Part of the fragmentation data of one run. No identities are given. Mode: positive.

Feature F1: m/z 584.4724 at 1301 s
No.	m/z	Abundance
1	89.060	100.0
2	133.086	81.1
3	177.112	30.3
4	92.106	14.4
5	371.227	5.8
6	563.416	4.9
7	90.064	4.7
8	203.889	4.6
9	167.147	4.3
10	62.978	3.7

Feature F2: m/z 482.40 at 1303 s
No.	m/z	Abundance
1	89.060	100.0
2	327.288	96.8
3	133.086	94.1
4	283.176	56.1
5	177.113	36.1
6	328.293	16.5
7	284.177	12.6
8	134.920	12.1
9	366.138	9.5
10	381.314	9.2
11	122.935	9.1
12	95.980	8.0

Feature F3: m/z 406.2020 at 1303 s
No.	m/z	Abundance
1	212.118	100.0
2	406.203	22.7
3	213.121	13.0
4	389.321	12.4
5	263.180	7.4
6	313.144	6.6
7	279.174	5.8
8	281.189	4.4
9	95.086	4.3
10	85.065	4.0
11	195.091	3.9

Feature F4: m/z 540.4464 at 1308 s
No.	m/z	Abundance
1	133.086	100.0
2	89.060	97.3
3	177.112	21.9
4	327.200	20.1
5	283.174	4.2
6	90.064	4.0
7	361.261	3.8
8	134.090	3.6
9	435.044	3.5
10	294.936	3.5
11	73.935	3.0

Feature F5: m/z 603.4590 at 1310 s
No.	m/z	Abundance
1	603.458	100.0
2	291.192	41.1
3	347.218	13.9
4	313.272	3.8
5	292.196	2.8
6	348.223	1.9
7	94.992	1.8
8	129.877	1.8
9	305.156	1.7
10	129.887	1.5
11	81.982	1.5

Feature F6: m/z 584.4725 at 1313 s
No.	m/z	Abundance
1	89.060	100.0
2	133.086	85.4
3	177.112	12.9
4	564.560	7.5
5	92.106	7.5
6	305.303	6.7
7	121.899	6.0
8	209.086	5.9
9	105.857	5.8
10	55.071	4.5

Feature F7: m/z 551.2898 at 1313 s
No.	m/z	Abundance
1	533.279	100.0
2	534.281	32.1
3	551.295	23.0
4	205.989	4.7
5	206.008	4.6
6	262.190	4.5
7	419.863	4.5
8	57.071	4.0
9	88.921	3.9

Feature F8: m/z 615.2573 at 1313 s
No.	m/z	Abundance
1	539.241	100.0
2	540.243	47.4
3	133.086	11.4
4	89.060	10.4
5	355.321	4.9
6	92.099	3.9
7	310.683	2.8
8	212.994	2.7
9	306.380	2.4
10	372.285	2.2
11	57.070	2.2
12	223.751	2.1

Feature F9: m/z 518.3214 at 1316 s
No.	m/z	Abundance
1	477.333	100.0
2	104.107	72.5
3	459.247	48.7
4	478.338	29.0
5	146.982	12.5
6	455.350	8.7
7	388.213	8.5
8	460.253	8.2
9	195.002	7.9
10	229.844	6.6
11	215.769	6.6

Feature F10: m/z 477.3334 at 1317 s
No.	m/z	Abundance
1	477.334	100.0
2	419.251	12.2
3	226.989	2.6
4	89.060	2.3

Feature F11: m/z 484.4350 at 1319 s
No.	m/z	Abundance
1	85.029	100.0
2	484.435	68.1
3	313.274	22.0
4	89.060	16.9
5	92.107	8.3
6	60.081	6.6
7	133.086	5.6
8	369.154	4.4
9	58.066	4.3
10	178.115	4.2
11	455.167	4.1
12	303.721	3.9
13	57.071	3.7
14	72.093	3.3
15	71.086	3.3

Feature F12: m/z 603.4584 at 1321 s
No.	m/z	Abundance
1	603.459	100.0
2	291.193	36.3
3	347.219	15.6
4	292.195	3.5
5	92.100	3.2
6	348.224	1.9
7	532.537	1.8
8	119.907	1.5
9	423.335	1.5
10	314.157	1.4
11	82.903	1.4
12	302.725	1.3
13	152.856	1.3
14	61.936	1.2
15	101.027	1.1

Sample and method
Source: Theonella swinhoei
MS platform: Q Exactive
Preparation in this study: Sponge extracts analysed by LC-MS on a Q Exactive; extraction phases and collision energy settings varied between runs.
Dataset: Theonella swinhoei (white chemotype)
Repository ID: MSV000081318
